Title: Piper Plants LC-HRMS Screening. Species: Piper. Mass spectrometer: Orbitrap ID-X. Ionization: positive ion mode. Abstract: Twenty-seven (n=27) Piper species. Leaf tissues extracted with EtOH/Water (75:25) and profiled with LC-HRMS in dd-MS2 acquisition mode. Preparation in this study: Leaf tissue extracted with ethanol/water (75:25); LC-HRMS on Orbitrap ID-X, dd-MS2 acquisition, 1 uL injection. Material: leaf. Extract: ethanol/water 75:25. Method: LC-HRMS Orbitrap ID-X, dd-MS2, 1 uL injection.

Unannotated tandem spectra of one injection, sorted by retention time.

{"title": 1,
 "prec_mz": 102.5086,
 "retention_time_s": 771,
 "peaks": [[74.096, 36], [58.065, 78], [56.965, 999]]}

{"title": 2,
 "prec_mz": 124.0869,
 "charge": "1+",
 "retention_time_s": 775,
 "peaks": [[124.088, 999], [83.069, 45], [83.061, 233], [80.050, 63], [64.928, 45]]}

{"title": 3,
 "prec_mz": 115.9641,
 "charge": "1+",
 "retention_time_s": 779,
 "peaks": [[95.049, 34], [59.073, 612], [58.065, 999]]}

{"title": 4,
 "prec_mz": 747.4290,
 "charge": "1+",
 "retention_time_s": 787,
 "peaks": [[585.381, 40], [562.468, 35], [519.304, 999], [469.215, 500], [335.265, 94], [261.226, 39], [251.131, 97], [243.087, 69], [121.103, 49], [107.087, 35], [97.103, 49], [97.030, 64], [95.087, 99], [85.030, 94]]}

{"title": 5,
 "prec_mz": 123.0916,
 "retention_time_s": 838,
 "peaks": [[123.092, 999], [108.076, 16], [100.025, 19], [82.065, 316], [81.070, 95], [80.058, 44], [80.050, 32], [79.054, 72], [67.054, 64], [67.042, 49], [58.998, 21], [56.965, 45], [55.054, 56], [53.039, 25]]}

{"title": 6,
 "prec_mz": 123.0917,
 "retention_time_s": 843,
 "peaks": [[123.091, 999], [108.076, 13], [95.049, 12], [82.065, 320], [81.070, 89], [80.057, 47], [80.049, 45], [79.054, 64], [67.054, 61], [67.041, 60], [65.038, 31], [56.965, 48], [55.054, 62], [53.038, 24]]}

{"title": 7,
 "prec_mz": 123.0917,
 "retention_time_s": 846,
 "peaks": [[123.092, 999], [100.024, 16], [95.049, 18], [82.065, 306], [81.070, 100], [80.058, 38], [80.049, 39], [79.054, 74], [67.054, 58], [67.041, 47], [65.038, 22], [56.965, 36], [55.054, 68], [53.038, 16]]}

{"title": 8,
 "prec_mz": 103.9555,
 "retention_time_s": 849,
 "peaks": [[62.929, 999], [60.958, 56], [60.081, 464], [58.065, 362]]}

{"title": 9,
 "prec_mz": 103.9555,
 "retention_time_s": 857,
 "peaks": [[62.929, 999], [60.081, 502], [58.065, 358]]}

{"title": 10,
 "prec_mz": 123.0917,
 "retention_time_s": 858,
 "peaks": [[123.091, 999], [108.076, 17], [95.049, 26], [82.065, 282], [81.070, 98], [80.057, 54], [80.049, 31], [79.054, 62], [67.054, 53], [67.041, 53], [65.038, 23], [56.965, 26], [55.054, 68], [53.038, 29]]}

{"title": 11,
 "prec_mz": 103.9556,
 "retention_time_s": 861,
 "peaks": [[63.010, 54], [62.929, 999], [60.081, 543], [58.065, 439]]}

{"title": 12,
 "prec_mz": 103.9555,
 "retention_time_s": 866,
 "peaks": [[63.010, 59], [62.929, 999], [60.081, 565], [58.065, 339]]}

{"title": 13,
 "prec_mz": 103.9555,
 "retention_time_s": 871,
 "peaks": [[62.929, 999], [60.081, 660], [58.065, 377], [54.922, 56]]}

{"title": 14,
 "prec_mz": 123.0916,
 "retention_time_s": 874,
 "peaks": [[123.091, 999], [108.076, 12], [108.069, 12], [95.049, 25], [82.065, 320], [81.070, 79], [80.057, 51], [80.049, 40], [79.054, 55], [67.054, 51], [67.041, 66], [65.038, 23], [55.054, 57], [53.039, 16]]}

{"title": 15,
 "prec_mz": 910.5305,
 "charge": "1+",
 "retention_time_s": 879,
 "peaks": [[644.327, 81], [624.841, 81], [313.273, 190], [293.177, 76], [237.113, 999], [209.117, 398], [163.112, 117], [140.098, 45]]}

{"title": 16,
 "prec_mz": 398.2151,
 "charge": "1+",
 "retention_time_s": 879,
 "peaks": [[194.116, 61], [188.850, 40], [150.089, 56], [149.024, 129], [133.975, 58], [117.960, 57], [115.965, 999], [109.102, 44], [95.085, 41], [89.060, 41], [81.019, 120]]}

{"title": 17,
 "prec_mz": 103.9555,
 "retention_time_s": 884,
 "peaks": [[63.010, 54], [62.929, 999], [60.081, 767], [58.065, 405]]}

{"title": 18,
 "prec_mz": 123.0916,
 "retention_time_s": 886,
 "peaks": [[123.092, 999], [108.077, 21], [108.069, 21], [106.066, 12], [82.065, 300], [81.070, 60], [80.058, 52], [80.050, 35], [79.054, 60], [67.054, 49], [67.042, 54], [65.039, 29], [55.054, 61], [53.039, 21]]}

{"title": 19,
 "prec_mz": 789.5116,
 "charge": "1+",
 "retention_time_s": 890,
 "peaks": [[789.512, 668], [655.491, 72], [613.479, 324], [533.272, 999], [511.287, 828], [505.278, 98], [489.284, 80], [483.291, 127], [467.296, 61], [260.172, 64], [259.168, 94], [198.973, 114], [185.076, 70], [184.072, 511]]}

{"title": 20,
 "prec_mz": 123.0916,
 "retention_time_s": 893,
 "peaks": [[123.091, 999], [108.075, 18], [108.068, 21], [96.081, 11], [82.065, 308], [81.070, 61], [80.057, 51], [80.049, 38], [79.054, 55], [67.054, 46], [67.041, 45], [65.038, 22], [55.054, 60], [53.039, 15]]}

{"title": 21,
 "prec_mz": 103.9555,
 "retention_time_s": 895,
 "peaks": [[90.022, 54], [62.929, 999], [60.081, 804], [58.065, 420]]}

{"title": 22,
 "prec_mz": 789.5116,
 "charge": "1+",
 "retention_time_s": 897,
 "peaks": [[789.510, 663], [655.489, 57], [613.479, 324], [533.271, 999], [511.286, 728], [505.275, 80], [489.282, 84], [483.293, 115], [467.295, 47], [335.256, 55], [199.021, 47], [198.973, 47], [185.076, 45], [184.073, 253]]}

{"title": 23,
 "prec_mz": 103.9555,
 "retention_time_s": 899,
 "peaks": [[88.919, 41], [62.929, 999], [60.081, 949], [58.065, 355]]}

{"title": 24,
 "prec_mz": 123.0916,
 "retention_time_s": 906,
 "peaks": [[123.091, 999], [108.076, 15], [108.068, 26], [82.065, 311], [81.070, 56], [80.057, 58], [80.049, 31], [79.054, 47], [67.054, 44], [67.041, 47], [65.038, 17], [55.054, 62], [53.038, 20]]}

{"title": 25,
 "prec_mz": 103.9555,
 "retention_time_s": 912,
 "peaks": [[62.929, 999], [60.081, 953], [58.065, 408]]}

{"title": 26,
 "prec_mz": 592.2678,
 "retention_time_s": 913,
 "peaks": [[592.267, 261], [577.244, 76], [533.253, 810], [532.245, 85], [519.239, 166], [517.221, 46], [505.226, 65], [492.251, 84], [491.243, 71], [487.248, 36], [461.232, 88], [460.225, 232], [459.217, 999]]}

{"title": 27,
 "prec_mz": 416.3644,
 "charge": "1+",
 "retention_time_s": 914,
 "peaks": [[416.364, 35], [191.107, 242], [164.083, 44], [152.083, 102], [151.075, 999], [150.068, 252]]}

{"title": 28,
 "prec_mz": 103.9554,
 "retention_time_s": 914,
 "peaks": [[62.929, 999], [60.081, 797], [58.065, 391], [56.049, 46]]}

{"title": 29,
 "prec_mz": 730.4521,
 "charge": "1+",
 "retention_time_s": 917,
 "peaks": [[471.172, 370], [443.176, 257], [323.117, 999], [295.123, 128], [259.172, 55], [219.178, 409], [205.125, 124], [184.076, 377], [163.114, 79], [149.062, 182], [109.101, 59], [107.050, 222], [95.087, 115], [89.060, 80]]}

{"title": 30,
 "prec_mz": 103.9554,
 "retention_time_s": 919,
 "peaks": [[62.929, 999], [60.081, 816], [58.065, 377]]}
